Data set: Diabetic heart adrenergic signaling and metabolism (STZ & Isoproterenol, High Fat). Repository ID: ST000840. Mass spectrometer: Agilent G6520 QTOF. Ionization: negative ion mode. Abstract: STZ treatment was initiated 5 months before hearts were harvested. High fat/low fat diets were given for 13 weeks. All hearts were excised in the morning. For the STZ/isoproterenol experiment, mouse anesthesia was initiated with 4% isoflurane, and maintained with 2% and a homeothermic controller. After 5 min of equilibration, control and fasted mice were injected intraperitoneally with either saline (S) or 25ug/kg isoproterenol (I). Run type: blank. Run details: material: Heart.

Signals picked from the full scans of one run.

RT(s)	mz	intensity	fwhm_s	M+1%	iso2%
430	692.885	2.7e3	50	-	-
430	451.971	2.6e3	61	-	-
430	880.851	2.2e3	27	-	-
430	847.854	1.9e3	27	-	-
430	856.847	1.9e3	14	-	-
430	815.855	1.7e3	9	-	-
430	640.881	1.7e3	10	-	-
430	922.783	1.6e3	8	-	-
430	1128.714	1.4e3	16	-	-
430	1057.757	1.4e3	16	-	-
430	1044.784	1.4e3	19	-	-
431	950.866	4.2e3	31	-	-
431	552.010	3.4e3	34	-	-
431	592.912	2.2e3	51	-	-
431	700.894	2.0e3	20	-	-
431	623.892	1.9e3	55	-	-
431	828.836	1.7e3	10	-	-
431	992.791	1.7e3	31	-	-
431	706.879	1.7e3	26	-	-
431	986.784	1.6e3	8	-	-
431	724.862	1.5e3	14	-	-
431	793.522	1.5e3	10	-	-
432	778.933	4.8e3	15	-	-
432	686.845	3.9e3	73	-	-
432	774.878	2.6e3	32	-	-
432	130.045	2.6e3	99	-	-
432	780.871	2.2e3	29	-	-
432	811.849	1.9e3	30	-	-
432	885.884	1.8e3	13	-	-
432	898.780	1.7e3	10	-	-
432	782.857	1.6e3	6	-	-
432	784.826	1.5e3	10	-	-
432	1072.806	1.5e3	17	-	-
432	1050.759	1.4e3	8	-	-
432	756.879	1.4e3	18	-	-
433	391.271	4.8e3	85	35	-
433	932.825	3.1e3	23	-	-
433	709.906	3.1e3	20	-	-
433	1032.816	2.3e3	21	-	-
433	663.884	2.3e3	41	-	-
433	710.826	1.9e3	10	-	-
433	869.844	1.8e3	12	-	-
433	951.823	1.6e3	9	-	-
433	962.807	1.5e3	7	-	-
433	1039.760	1.5e3	5	-	-
433	1098.742	1.4e3	18	-	-
433	628.858	1.4e3	6	-	-
434	206.000	3.3e3	109	-	-
434	599.211	2.2e3	85	-	-
434	1022.750	1.9e3	29	-	-
434	1121.986	1.5e3	13	-	-
434	1004.748	1.5e3	8	-	-
434	714.524	1.4e3	30	-	-
434	1048.801	1.4e3	8	-	-
434	876.812	1.4e3	8	-	-
434	859.820	1.4e3	5	-	-
435	715.006	4.1e3	6	-	-
435	615.948	3.3e3	16	-	-
435	990.837	2.4e3	20	-	-
435	610.902	2.0e3	30	-	-
435	787.857	1.9e3	17	-	-
435	1080.767	1.8e3	5	-	-
435	904.823	1.8e3	38	-	-
435	729.873	1.7e3	8	-	-
435	770.858	1.6e3	21	-	-
435	968.803	1.5e3	18	-	-
435	934.781	1.4e3	12	-	-
435	963.790	1.4e3	12	-	-
435	1016.770	1.3e3	15	-	-
436	510.002	2.6e3	50	-	-
436	803.894	2.5e3	18	-	-
436	804.837	2.4e3	16	-	-
436	697.930	2.2e3	32	-	-
436	722.867	2.1e3	34	-	-
436	846.826	2.1e3	19	79	-
436	885.866	1.7e3	15	-	-
436	750.506	1.6e3	55	-	-
436	934.764	1.6e3	11	-	-
436	779.902	1.5e3	9	-	-
436	1114.801	1.5e3	17	-	-
436	642.536	1.4e3	17	-	-
436	1121.732	1.4e3	12	-	-
436	897.816	1.4e3	4	-	-
436	1090.821	1.4e3	7	-	-
436	764.931	1.3e3	16	-	-
437	729.858	2.0e3	25	-	-
437	816.798	2.0e3	10	-	-
437	1014.797	1.8e3	26	-	-
437	983.962	1.8e3	8	-	-
437	289.046	1.7e3	57	-	-
437	1038.773	1.7e3	9	-	-
437	946.778	1.6e3	4	-	-
437	984.845	1.6e3	7	-	-
437	839.822	1.5e3	13	-	-
437	263.088	1.4e3	5	-	-
437	1024.757	1.3e3	11	-	-
438	143.013	3.6e3	130	-	-
438	974.812	2.8e3	17	-	-
438	910.794	1.9e3	9	-	-
438	822.850	1.9e3	22	-	-
438	746.832	1.8e3	25	-	-
438	732.863	1.6e3	6	-	-
438	693.863	1.6e3	8	-	-
438	630.893	1.5e3	7	-	-
438	799.842	1.4e3	15	-	-
438	758.852	1.4e3	16	-	-
438	671.867	1.3e3	10	-	-
439	590.995	5.2e3	116	-	-
439	657.944	2.8e3	10	-	-
439	730.857	2.1e3	17	-	-
439	845.871	1.9e3	9	-	-
439	659.890	1.8e3	7	-	-
439	682.932	1.6e3	36	-	-
439	208.060	1.6e3	27	-	-
439	1062.681	1.4e3	10	-	-
440	575.971	4.4e3	76	42	-
440	902.876	3.0e3	10	-	-
440	639.909	2.8e3	18	-	-
440	886.830	2.2e3	10	-	-
440	697.922	2.1e3	8	-	-
440	874.799	2.0e3	15	-	-
440	668.891	2.0e3	7	-	-
440	651.879	1.7e3	12	-	-
440	870.812	1.7e3	13	-	-
440	647.871	1.6e3	7	-	-
440	927.822	1.5e3	4	-	-
440	1015.778	1.4e3	12	-	-
440	1046.714	1.4e3	6	-	-
440	600.845	1.4e3	18	-	-
441	764.842	1.9e3	17	-	-
441	846.816	1.9e3	8	-	-
441	246.886	1.9e3	33	-	-
441	812.828	1.7e3	18	-	-
441	959.937	1.4e3	12	-	-
441	1044.749	1.4e3	13	-	-
441	717.868	1.3e3	27	-	-
442	465.114	2.6e3	70	-	-
442	710.843	2.0e3	24	-	-
442	864.792	1.5e3	12	-	-
442	939.770	1.5e3	15	-	-
442	1138.756	1.5e3	17	-	-
442	1004.708	1.4e3	11	-	-
442	635.887	1.4e3	8	-	-
442	1009.766	1.4e3	7	-	-
442	857.818	1.3e3	7	-	-
443	552.008	3.3e3	27	-	-
443	754.890	2.7e3	45	-	-
443	763.877	2.2e3	25	-	-
443	739.910	2.0e3	8	-	-
443	678.855	1.8e3	11	-	-
443	909.838	1.7e3	19	-	-
443	788.830	1.6e3	9	-	-
443	791.854	1.4e3	16	-	-
444	950.841	3.4e3	33	-	-
444	698.867	2.5e3	10	-	-
444	285.085	2.3e3	87	-	-
444	674.898	2.0e3	30	-	-
444	690.959	1.6e3	11	-	-
444	750.866	1.6e3	11	-	-
444	760.845	1.5e3	25	-	-
444	770.845	1.5e3	15	-	-
444	1016.747	1.5e3	17	-	-
444	586.905	1.4e3	12	-	-
444	866.802	1.3e3	10	-	-
445	200.043	4.8e3	56	-	-
445	715.003	4.0e3	58	-	-
445	860.878	3.2e3	7	-	-
445	683.540	3.0e3	44	-	-
445	658.886	2.6e3	42	-	-
445	804.824	2.1e3	12	-	-
445	528.959	2.0e3	10	-	-
445	916.786	1.9e3	14	-	-
445	942.825	1.8e3	20	-	-
445	856.834	1.7e3	9	-	-
445	316.102	1.7e3	62	-	-
445	815.828	1.7e3	15	-	-
445	933.795	1.5e3	7	-	-
445	858.766	1.4e3	13	-	-
445	885.855	1.4e3	6	-	-
446	470.012	4.8e3	102	-	-
446	820.898	4.2e3	15	-	-
446	722.849	2.3e3	13	-	-
446	998.770	1.9e3	12	-	-
446	940.754	1.6e3	17	-	-
446	818.813	1.6e3	11	-	-
447	902.859	3.0e3	29	-	-
447	634.904	2.4e3	50	-	-
447	710.828	2.1e3	12	-	-
447	886.808	2.1e3	5	-	-
447	690.909	2.0e3	6	-	-
447	836.832	2.0e3	13	-	-
447	792.811	1.8e3	18	-	-
447	640.861	1.6e3	10	-	-
447	1092.698	1.4e3	10	-	-
447	962.769	1.4e3	11	-	-
448	820.875	4.6e3	15	-	-
448	778.916	4.0e3	23	-	-
448	657.498	2.6e3	64	-	-
448	816.785	1.9e3	6	-	-
448	904.804	1.8e3	14	-	-
448	1080.739	1.7e3	9	-	-
448	968.779	1.6e3	13	-	-
449	884.893	4.3e3	17	-	-
449	683.546	3.1e3	33	-	-
449	615.937	2.8e3	8	-	-
449	60.013	2.2e3	138	-	-
449	828.803	1.9e3	16	-	-
449	862.839	1.9e3	13	-	-
449	841.933	1.6e3	20	-	-
449	434.848	1.6e3	8	-	-
449	951.797	1.5e3	15	-	-
449	782.840	1.4e3	9	-	-
449	1062.643	1.4e3	9	-	-
449	1068.714	1.3e3	7	-	-
450	681.498	4.5e3	106	-	-
450	656.529	3.4e3	71	-	-
450	176.031	2.6e3	23	-	-
450	648.873	2.5e3	10	-	-
450	681.901	2.4e3	9	-	-
450	146.016	2.2e3	42	-	-
450	705.875	1.8e3	4	-	-
450	706.842	1.7e3	11	-	-
450	469.934	1.7e3	7	-	-
450	1010.735	1.6e3	15	-	-
450	857.400	1.5e3	12	-	-
450	753.841	1.5e3	4	-	-
450	934.754	1.4e3	11	-	-
450	616.956	1.4e3	7	-	-
450	673.892	1.4e3	11	-	-
451	655.484	4.7e3	103	-	-
451	892.820	2.7e3	21	-	-
451	639.919	2.4e3	12	-	-
451	730.849	2.3e3	19	-	-
451	846.812	2.1e3	6	-	-
451	1022.703	1.4e3	9	-	-
451	894.791	1.4e3	17	-	-
451	716.007	1.4e3	11	-	-
451	784.814	1.4e3	7	-	-
451	799.828	1.3e3	7	-	-
452	714.913	4.3e3	10	-	-
452	657.971	2.4e3	8	-	-
452	682.839	2.3e3	62	-	-
452	764.842	2.2e3	7	61	-
452	798.848	2.2e3	21	-	-
452	756.859	1.8e3	7	-	-
452	910.771	1.6e3	16	-	-
452	460.914	1.4e3	13	-	-
453	552.922	3.3e3	31	-	-
453	780.839	2.2e3	13	-	-
453	743.515	1.6e3	57	-	-
453	1114.741	1.5e3	8	-	-
453	669.862	1.5e3	8	-	-
453	666.878	1.4e3	20	-	-
454	647.870	1.8e3	8	-	-
454	812.802	1.7e3	6	-	-
454	659.876	1.6e3	24	-	-
454	916.761	1.5e3	25	-	-
455	510.002	2.3e3	16	-	-
455	668.859	1.9e3	14	-	-
455	697.904	1.9e3	10	-	-
455	880.822	1.9e3	19	-	-
455	856.816	1.7e3	11	-	-
455	898.760	1.6e3	23	-	-
455	734.825	1.5e3	12	-	-
456	796.886	2.9e3	20	-	-
456	576.883	2.8e3	96	-	-
456	709.900	2.6e3	31	-	-
456	599.920	2.1e3	15	-	-
456	974.798	2.1e3	7	-	-
456	610.874	2.1e3	18	-	-
456	282.960	1.9e3	14	-	-
456	821.840	1.6e3	11	-	-
456	551.925	1.6e3	10	-	-
456	827.870	1.6e3	11	-	-
456	885.851	1.5e3	8	-	-
456	678.852	1.5e3	8	-	-
456	733.854	1.4e3	16	-	-
456	944.778	1.4e3	11	-	-
456	470.841	1.4e3	5	-	-
457	686.836	2.8e3	16	-	-
457	862.816	2.2e3	23	-	-
457	846.799	2.1e3	7	-	-
457	998.746	1.6e3	10	-	-
457	688.848	1.4e3	12	-	-
458	764.826	2.2e3	16	-	-
458	678.841	1.6e3	20	-	-
458	951.767	1.4e3	7	-	-
459	176.000	3.2e3	40	-	-
459	616.877	2.5e3	41	-	-
459	845.816	1.8e3	11	-	-
459	772.851	1.7e3	20	-	-
459	918.787	1.7e3	30	-	-
459	705.865	1.7e3	14	-	-
459	1010.716	1.6e3	6	-	-
459	984.813	1.6e3	12	-	-
459	928.775	1.6e3	12	-	-
459	854.805	1.4e3	8	-	-
459	998.728	1.3e3	9	-	-
460	410.888	3.6e3	28	-	-
460	774.856	2.3e3	22	-	-
460	932.807	2.3e3	13	-	-
460	674.884	2.2e3	17	-	-
460	756.839	2.1e3	11	-	-
460	992.734	1.7e3	18	-	-
460	732.845	1.5e3	8	-	-
460	840.776	1.4e3	9	-	-
460	782.824	1.4e3	8	-	-
461	860.864	3.1e3	28	-	-
461	926.846	2.7e3	24	-	-
461	756.828	2.3e3	10	-	-
461	721.875	2.0e3	25	-	-
461	942.818	1.8e3	18	-	-
461	471.008	1.7e3	46	-	-
461	968.757	1.5e3	11	-	-
461	944.765	1.5e3	10	-	-
461	652.840	1.4e3	9	-	-
462	884.881	3.3e3	15	-	-
462	768.821	2.4e3	14	-	-
462	816.781	1.9e3	9	-	-
462	604.839	1.8e3	25	-	-
462	990.807	1.8e3	6	-	-
462	753.438	1.7e3	40	-	-
462	710.838	1.6e3	11	-	-
463	672.911	4.6e3	100	-	-
463	714.902	4.1e3	18	-	-
463	742.512	3.1e3	69	-	-
463	616.865	2.1e3	16	-	-
463	774.835	2.0e3	17	-	-
463	748.834	1.5e3	9	-	-
463	870.771	1.5e3	12	-	-
464	822.824	2.0e3	10	-	-
464	850.813	2.0e3	16	-	-
464	1062.568	1.9e3	14	-	-
464	750.834	1.6e3	5	-	-
464	389.010	1.5e3	8	-	-
464	894.781	1.5e3	11	-	-
464	938.753	1.4e3	8	-	-
465	246.886	2.3e3	21	-	-
465	788.796	2.0e3	9	-	-
465	745.872	1.6e3	5	-	-
465	470.843	1.5e3	9	-	-
466	510.916	3.2e3	50	-	-
466	610.870	2.5e3	8	-	-
466	836.833	2.3e3	12	-	-
466	816.766	2.0e3	11	-	-
466	874.507	1.8e3	47	-	-
466	732.838	1.5e3	6	-	-
466	746.823	1.4e3	5	-	-
466	802.889	4.2e3	34	-	-
466	796.872	2.8e3	32	-	-
466	690.869	2.6e3	27	-	-
466	798.831	2.1e3	10	-	-
466	421.209	2.0e3	62	-	-
466	668.868	1.8e3	9	-	-
466	910.755	1.4e3	16	-	-
466	404.869	1.4e3	8	-	-
466	903.819	1.4e3	10	-	-
467	899.555	2.7e3	51	-	-
467	648.862	2.6e3	29	-	-
467	710.824	1.8e3	11	-	-
467	697.914	1.7e3	8	-	-
468	818.540	5.9e3	84	-	-
468	793.508	4.3e3	57	-	-
468	552.912	3.8e3	8	-	-
468	698.849	2.5e3	25	-	-
468	674.873	2.4e3	9	-	-
468	224.012	1.8e3	46	-	-
468	739.969	1.6e3	7	-	-
468	1056.742	1.5e3	10	-	-
468	177.996	1.4e3	23	-	-
468	976.713	1.4e3	7	-	-
469	754.884	3.1e3	30	-	-
469	812.800	1.9e3	11	-	-
469	369.225	1.9e3	57	-	-
469	599.918	1.8e3	7	-	-
469	652.834	1.4e3	13	-	-
470	898.551	4.8e3	63	-	-
470	176.032	2.6e3	6	-	-
470	494.982	1.8e3	8	-	-
470	860.589	1.6e3	24	-	-
470	874.760	1.6e3	15	-	-
470	666.855	1.5e3	9	-	-
470	682.938	1.4e3	7	-	-
471	657.503	2.8e3	18	-	-
471	819.538	2.4e3	64	-	-
471	862.793	2.1e3	29	-	-
471	772.841	1.9e3	16	-	-
471	634.011	1.9e3	12	-	-
471	804.807	1.8e3	19	-	-
471	750.828	1.5e3	5	-	-
471	756.907	1.5e3	12	-	-
472	696.937	5.6e3	21	-	-
472	884.869	2.6e3	8	-	-
472	692.866	2.6e3	18	-	-
472	676.851	1.5e3	15	-	-
472	729.852	1.4e3	10	-	-
473	778.897	3.3e3	4	-	-
473	615.935	2.7e3	18	-	-
473	674.861	2.2e3	18	-	-
473	289.044	1.9e3	34	-	-
